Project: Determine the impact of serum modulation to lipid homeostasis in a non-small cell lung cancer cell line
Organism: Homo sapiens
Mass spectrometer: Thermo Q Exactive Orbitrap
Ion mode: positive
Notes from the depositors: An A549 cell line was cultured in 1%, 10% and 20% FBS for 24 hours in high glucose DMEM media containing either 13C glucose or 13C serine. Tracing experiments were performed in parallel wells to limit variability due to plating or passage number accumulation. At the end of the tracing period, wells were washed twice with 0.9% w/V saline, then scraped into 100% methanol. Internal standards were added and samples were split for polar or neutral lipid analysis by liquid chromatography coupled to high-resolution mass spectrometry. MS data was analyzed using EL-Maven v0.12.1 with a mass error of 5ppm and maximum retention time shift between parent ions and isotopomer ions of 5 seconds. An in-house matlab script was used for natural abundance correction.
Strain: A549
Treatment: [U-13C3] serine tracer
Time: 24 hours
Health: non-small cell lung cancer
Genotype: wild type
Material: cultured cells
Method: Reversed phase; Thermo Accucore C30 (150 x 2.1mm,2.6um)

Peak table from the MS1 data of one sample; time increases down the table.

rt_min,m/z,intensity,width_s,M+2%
25.20,1012.838,1.3e5,12,-
25.21,669.558,2.1e5,8,-
25.22,1058.910,3.3e5,26,-
25.23,631.565,2.0e5,12,-
25.24,1250.301,1.0e5,29,-
25.24,1292.312,9.2e4,5,-
25.25,992.863,1.5e5,11,-
25.25,670.562,1.4e5,9,-
25.25,289.059,1.1e5,21,-
25.25,788.573,1.1e5,39,-
25.26,1059.913,2.7e5,25,-
25.26,733.549,1.8e5,24,-
25.26,945.858,1.5e5,14,-
25.26,268.263,1.1e5,22,-
25.26,967.747,1.1e5,6,-
25.26,804.488,9.5e4,52,-
25.27,933.861,5.0e5,17,-
25.27,851.252,1.3e5,25,-
25.28,603.534,4.0e5,7,-
25.28,638.587,2.7e5,8,-
25.28,730.531,1.7e5,21,-
25.28,934.789,1.4e5,6,-
25.28,849.634,9.3e4,10,-
25.29,350.326,1.3e5,245,-
25.29,1228.299,1.1e5,14,-
25.29,586.336,9.7e4,63,-
25.29,491.373,9.3e4,16,-
25.31,338.253,3.4e5,958,-
25.31,994.878,2.9e5,17,-
25.31,445.120,2.8e5,921,-
25.31,718.649,2.3e5,3,-
25.31,762.216,1.8e5,17,-
25.31,638.626,1.4e5,181,-
25.31,1084.925,1.3e5,16,-
25.31,522.204,1.0e5,186,-
25.31,1058.294,9.8e4,18,-
25.31,425.310,9.6e4,560,-
25.31,267.089,9.3e4,9,-
25.31,595.164,9.3e4,28,-
25.32,442.337,5.2e5,983,-
25.32,728.633,3.0e5,7,-
25.32,541.291,1.3e5,45,-
25.32,760.463,9.7e4,38,-
25.32,272.172,9.4e4,16,-
25.33,515.289,5.7e5,980,-
25.33,464.212,5.1e5,967,-
25.33,382.279,2.2e5,725,-
25.33,848.805,1.7e5,8,-
25.33,968.748,1.2e5,9,-
25.33,403.232,1.1e5,40,-
25.33,666.658,1.0e5,75,-
25.33,1206.331,1.0e5,62,-
25.33,716.436,9.8e4,20,-
25.33,482.153,9.6e4,536,-
25.33,763.415,9.2e4,41,-
25.34,556.405,3.4e5,980,-
25.34,919.843,1.8e5,6,-
25.34,719.653,1.4e5,3,-
25.34,941.732,1.3e5,8,-
25.34,970.869,1.2e5,24,-
25.34,503.107,1.0e5,215,-
25.34,556.297,9.9e4,480,-
25.34,572.307,9.7e4,145,-
25.34,299.079,9.5e4,43,-
25.35,711.547,4.4e5,7,-
25.35,673.591,2.0e5,5,-
25.35,1368.153,1.2e5,5,74
25.36,962.911,1.4e5,6,-
25.38,936.836,3.3e5,7,-
25.38,1280.350,1.1e5,33,-
25.39,415.127,2.7e5,893,-
25.39,694.327,1.3e5,20,-
25.39,892.540,1.0e5,10,-
25.40,1389.216,6.1e5,6,59
25.40,912.833,3.3e5,11,-
25.40,712.338,1.9e5,184,-
25.40,394.196,1.2e5,99,-
25.40,304.248,1.0e5,198,-
25.40,591.225,9.6e4,104,-
25.41,998.287,1.1e5,25,-
25.41,530.311,1.0e5,580,-
25.41,1228.299,9.5e4,5,-
25.41,551.503,5.7e5,7,-
25.41,822.789,1.9e5,8,-
25.41,549.416,1.0e5,22,-
25.41,896.296,9.5e4,21,-
25.42,873.730,5.1e5,7,26
25.42,915.779,1.4e5,7,-
25.42,464.130,9.5e4,9,-
25.43,737.563,5.1e5,7,-
25.44,357.147,1.1e5,129,-
25.45,886.821,3.3e5,8,21
25.45,744.665,2.3e5,7,-
25.45,1021.896,1.3e5,21,-
25.45,916.780,1.1e5,5,-
25.46,834.790,1.4e5,9,-
25.49,1020.893,1.3e5,25,-
25.51,988.838,9.9e4,23,-
25.56,944.864,6.3e5,17,27
25.56,961.819,2.5e5,17,-
25.56,770.681,2.1e5,7,-
25.56,987.834,1.3e5,30,-
25.58,763.578,3.7e5,7,13
25.59,959.874,1.4e5,25,-
25.60,866.817,7.4e5,8,-
25.60,1037.850,1.4e5,11,-
25.61,871.772,1.0e5,6,-
25.62,692.634,5.3e5,8,14
25.63,697.589,1.1e5,7,-
25.65,1011.835,1.3e5,10,-
25.66,923.804,1.9e5,11,-
25.69,678.619,4.1e5,7,-
25.71,938.854,1.9e5,11,32
25.71,626.588,1.1e5,5,-
25.72,704.634,1.7e5,8,-
25.72,1013.849,1.2e5,29,-
25.73,897.788,2.9e5,9,-
25.73,867.779,2.0e5,9,-
25.73,240.232,9.9e4,102,-
25.74,886.822,1.5e5,9,-
25.74,589.555,1.3e5,8,-
25.75,912.838,5.9e5,6,22
25.75,343.295,1.7e5,140,-
25.78,731.652,9.8e4,9,-
25.80,563.541,3.8e5,9,-
25.80,1277.259,1.7e5,4,-
25.81,652.602,2.7e5,6,-
25.81,871.771,1.3e5,7,-
25.82,1270.215,8.5e5,6,42
25.82,970.879,2.3e5,24,-
25.82,1275.170,1.4e5,6,-
25.82,996.895,1.3e5,34,-
25.83,640.697,1.0e5,26,-
25.84,841.762,3.6e5,9,20
25.85,980.864,5.1e5,9,-
25.86,1268.127,3.1e5,6,48
25.86,661.532,1.1e5,9,-
25.89,1039.864,1.1e5,20,-
25.89,1037.919,9.5e4,12,-
25.90,1295.145,2.0e5,6,-
25.91,537.524,3.5e5,8,-
25.91,939.856,9.5e4,6,-
25.92,815.746,2.2e5,9,-
25.93,687.547,2.1e5,8,-
25.93,1294.142,2.0e5,6,-
25.94,1315.202,7.8e5,7,46
25.94,1322.245,2.5e5,12,47
25.94,964.838,2.1e5,18,-
25.94,756.664,1.1e5,8,-
25.95,1348.261,4.0e5,6,52
25.95,961.890,1.7e5,15,-
25.96,698.670,9.8e4,5,-
25.97,704.632,6.5e5,7,14
25.97,720.607,1.2e5,6,-
25.97,1320.158,1.1e5,12,70
25.98,499.367,1.1e5,129,-
25.98,744.666,9.7e4,6,-
26.00,963.835,3.0e5,19,-
26.00,1341.218,2.9e5,11,54
26.00,1374.277,2.2e5,6,58
26.01,697.589,6.4e5,15,-
26.01,1046.910,2.5e5,8,-
26.01,1296.229,2.0e5,5,46
26.02,713.563,1.3e5,15,-
26.03,1062.932,2.3e5,12,-
26.03,1237.156,1.6e5,8,-
26.03,549.416,1.1e5,20,-
26.04,614.587,7.4e5,7,10
26.04,1020.894,1.7e5,8,-
26.05,730.648,3.9e5,8,-
26.05,1211.139,2.2e5,6,43
26.05,619.542,1.5e5,6,-
26.06,937.819,8.6e5,12,24
26.06,1060.926,6.7e5,10,-
26.08,953.793,1.9e5,12,-
26.08,1321.160,1.1e5,6,-
26.08,1367.234,1.8e5,12,-
26.09,851.251,1.0e5,518,-
26.09,446.119,9.3e4,12,-
26.10,956.864,2.2e5,9,-
26.10,1395.256,1.4e5,9,-
26.11,739.578,2.7e5,7,-
26.12,1314.313,1.3e5,68,-
26.13,1393.248,2.3e5,7,-
26.14,989.849,1.4e5,16,-
26.14,633.582,1.3e5,12,-
26.14,888.837,1.2e5,10,-
26.15,910.257,1.1e5,25,-
26.16,927.777,3.7e5,8,27
26.16,605.550,2.3e5,8,-
26.21,1086.941,1.1e5,31,-
26.23,883.842,3.5e5,7,-
26.23,579.534,2.1e5,9,-
26.23,887.795,1.7e5,8,-
26.23,607.566,1.6e5,12,-
26.25,765.594,9.4e4,13,-
26.26,901.762,2.1e5,8,-
26.26,850.822,1.4e5,10,-
26.28,750.623,2.4e5,13,-
26.28,1048.925,1.4e5,10,-
